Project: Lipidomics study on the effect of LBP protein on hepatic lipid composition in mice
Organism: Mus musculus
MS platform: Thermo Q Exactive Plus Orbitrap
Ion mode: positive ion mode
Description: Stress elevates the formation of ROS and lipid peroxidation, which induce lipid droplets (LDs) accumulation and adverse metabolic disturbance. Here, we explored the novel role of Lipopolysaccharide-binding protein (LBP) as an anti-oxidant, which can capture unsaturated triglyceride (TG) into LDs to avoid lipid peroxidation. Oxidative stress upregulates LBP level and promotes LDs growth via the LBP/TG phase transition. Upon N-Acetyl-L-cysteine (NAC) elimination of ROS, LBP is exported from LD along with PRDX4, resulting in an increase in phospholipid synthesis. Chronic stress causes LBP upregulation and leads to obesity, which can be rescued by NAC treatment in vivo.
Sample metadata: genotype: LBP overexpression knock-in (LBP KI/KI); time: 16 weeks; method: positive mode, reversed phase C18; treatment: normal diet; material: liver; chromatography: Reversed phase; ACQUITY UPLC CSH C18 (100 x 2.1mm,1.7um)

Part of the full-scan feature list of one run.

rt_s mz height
1237 685.8393 1.4e5
1237 582.8656 1.3e5
1237 1042.8074 1.1e5
1237 512.8231 1.0e5
1237 490.8725 8.2e4
1239 498.9040 1.3e6
1239 566.8918 1.0e6
1239 634.8801 6.5e5
1239 702.8680 6.3e5
1239 232.1168 3.3e5
1239 242.9269 2.7e5
1239 446.8901 2.7e5
1239 617.8514 1.6e5
1239 544.8967 1.5e5
1239 780.8114 1.4e5
1239 540.8929 1.4e5
1239 640.8378 1.2e5
1239 364.1232 1.0e5
1239 828.8148 1.0e5
1239 968.8020 8.0e4
1240 576.8475 2.7e5
1240 644.8360 2.1e5
1240 514.8780 2.1e5
1240 476.9091 1.9e5
1240 378.9022 1.9e5
1240 696.8506 1.7e5
1240 608.8810 1.6e5
1240 974.8197 1.5e5
1240 612.8850 1.2e5
1240 680.8732 1.0e5
1240 708.8236 9.4e4
1240 848.8020 8.9e4
1240 776.8113 8.4e4
1240 984.7764 7.8e4
1241 712.8237 1.8e5
1241 764.8389 1.5e5
1241 832.8268 1.1e5
1241 650.8540 1.1e5
1241 718.8420 9.8e4
1241 916.7870 9.2e4
1241 363.9316 8.6e4
1243 408.9213 2.3e5
1243 300.8968 2.3e5
1243 628.8628 2.3e5
1243 786.8295 7.5e4
1244 492.8870 4.1e5
1244 508.8598 3.6e5
1244 560.8747 2.9e5
1244 504.8617 1.7e5
1244 686.8220 1.1e5
1244 534.8753 8.4e4
1245 304.8961 7.4e5
1245 368.8847 2.4e5
1245 436.8733 2.0e5
1245 340.9334 1.9e5
1245 550.8456 1.1e5
1245 602.8628 1.0e5
1245 554.8558 7.4e4
1247 424.8990 5.9e5
1247 440.8717 5.1e5
1247 372.8837 3.7e5
1247 272.9458 3.0e5
1247 232.9092 1.5e5
1247 570.8302 9.2e4
1247 754.8108 7.6e4
1251 876.8060 1.1e6
1251 874.7902 7.1e5
1251 850.7906 3.6e5
1251 897.7345 2.9e5
1251 306.8960 1.3e5
1251 853.7343 1.1e5
1251 442.8724 8.1e4
1254 310.8525 8.4e4
1254 378.8403 7.4e4
1257 502.8426 1.1e5
1257 470.8924 7.4e4
1261 782.5747 1.6e6
1261 806.5750 1.2e6
1261 852.8068 7.2e5
1261 876.8065 7.1e5
1261 880.8381 5.4e5
1261 874.7914 5.2e5
1261 857.7619 4.4e5
1261 881.7627 4.1e5
1261 878.8204 4.1e5
1261 879.7477 3.4e5
1261 850.7910 2.8e5
1261 379.0159 2.5e5
1261 897.7354 2.3e5
1261 829.7310 2.3e5
1271 758.5745 5.9e5
1271 760.5894 5.2e5
1281 758.5745 3.7e5
1281 760.5894 2.8e5
1282 874.7903 8.7e4
1283 334.9163 1.1e5
1293 758.5738 4.0e5
1293 760.5885 2.7e5
1293 782.5737 2.1e5
1367 876.8055 1.5e5
1367 880.8364 9.9e4
